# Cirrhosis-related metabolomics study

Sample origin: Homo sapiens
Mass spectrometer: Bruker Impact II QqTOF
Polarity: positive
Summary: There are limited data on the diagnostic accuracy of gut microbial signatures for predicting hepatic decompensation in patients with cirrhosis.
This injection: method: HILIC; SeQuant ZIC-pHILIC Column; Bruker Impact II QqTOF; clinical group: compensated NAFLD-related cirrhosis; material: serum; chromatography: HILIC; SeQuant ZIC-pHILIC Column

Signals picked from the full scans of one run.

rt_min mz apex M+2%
28.88 452.275 5.7e2 -
28.95 415.212 1.5e3 -
28.95 104.071 5.9e2 -
28.98 128.071 5.0e2 -
28.98 437.266 3.8e2 -
28.98 149.024 7.7e2 -
29.00 428.276 6.9e2 -
29.00 758.568 5.0e2 -
29.03 122.097 6.6e2 -
29.04 195.122 6.0e2 -
29.05 435.251 5.5e2 -
29.08 681.487 9.9e2 -
29.08 758.575 5.4e2 -
29.12 268.013 7.9e2 -
29.13 428.277 7.3e2 -
29.14 432.238 9.9e2 -
29.16 663.454 6.6e2 -
29.20 329.211 5.4e2 -
29.21 435.250 5.0e2 -
29.21 416.213 4.2e2 -
29.22 103.112 8.4e2 -
29.25 149.023 8.0e2 -
29.25 104.071 6.3e2 -
29.25 250.177 3.9e2 -
29.26 522.950 9.4e2 -
29.26 107.967 8.3e2 -
29.26 200.164 4.7e2 -
29.26 195.122 4.5e2 -
29.28 786.602 4.3e2 -
29.30 212.095 3.8e2 -
29.31 128.070 5.7e2 -
29.32 433.236 4.1e2 -
29.36 663.451 7.0e2 -
29.36 329.209 5.5e2 -
29.38 758.571 4.5e2 -
29.40 452.277 4.8e2 -
29.44 428.273 4.5e2 -
29.45 416.214 5.3e2 -
29.45 403.096 4.3e2 -
29.47 229.199 5.9e2 -
29.48 121.122 1.0e3 -
29.48 435.252 4.8e2 -
29.48 200.165 4.7e2 -
29.52 79.075 1.1e3 -
29.52 195.122 6.4e2 -
29.52 428.278 4.5e2 -
29.54 411.253 5.3e2 -
29.54 268.014 8.0e2 -
29.54 522.947 8.0e2 -
29.55 393.242 7.1e2 -
29.56 522.951 8.3e2 -
29.56 111.056 6.3e2 -
29.58 122.096 6.6e2 -
29.61 151.096 6.2e2 -
29.61 393.237 5.0e2 -
29.63 681.483 8.9e2 -
29.63 229.199 6.8e2 -
29.63 433.240 6.0e2 -
29.68 432.239 1.1e3 -
29.70 135.102 5.6e2 -
29.71 311.200 9.4e2 -
29.73 758.569 5.7e2 -
29.73 345.206 4.4e2 -
29.74 117.102 7.7e2 -
29.74 145.133 4.1e2 -
29.75 428.280 5.8e2 -
29.77 681.481 9.0e2 -
29.81 294.951 1.0e3 -
29.81 329.211 5.2e2 -
29.82 403.095 3.7e2 -
29.83 758.570 3.7e2 -
29.88 103.112 8.0e2 -
29.88 452.274 4.4e2 -
29.89 229.198 5.6e2 -
29.89 91.054 4.0e2 -
29.91 104.071 7.1e2 -
29.93 345.205 5.1e2 -
29.95 145.133 6.9e2 -
29.97 403.092 4.7e2 -
29.98 663.455 7.2e2 -
30.01 338.342 1.6e3 -
30.01 393.239 5.8e2 -
30.01 495.939 4.3e2 -
30.05 331.285 5.5e2 -
30.06 433.239 5.6e2 -
30.09 433.235 4.7e2 -
30.10 144.101 4.9e2 -
30.12 393.240 5.5e2 -
30.13 200.164 6.9e2 -
30.14 663.458 7.5e2 -
30.14 339.346 5.7e2 -
30.16 150.090 6.7e2 -
30.17 115.112 1.3e3 -
30.19 628.378 5.5e2 -
30.21 251.183 4.5e2 -
30.24 664.454 3.9e2 -
30.26 382.081 4.7e2 -
30.26 136.062 4.1e2 -
30.28 359.316 5.3e2 -
30.28 758.564 4.8e2 -
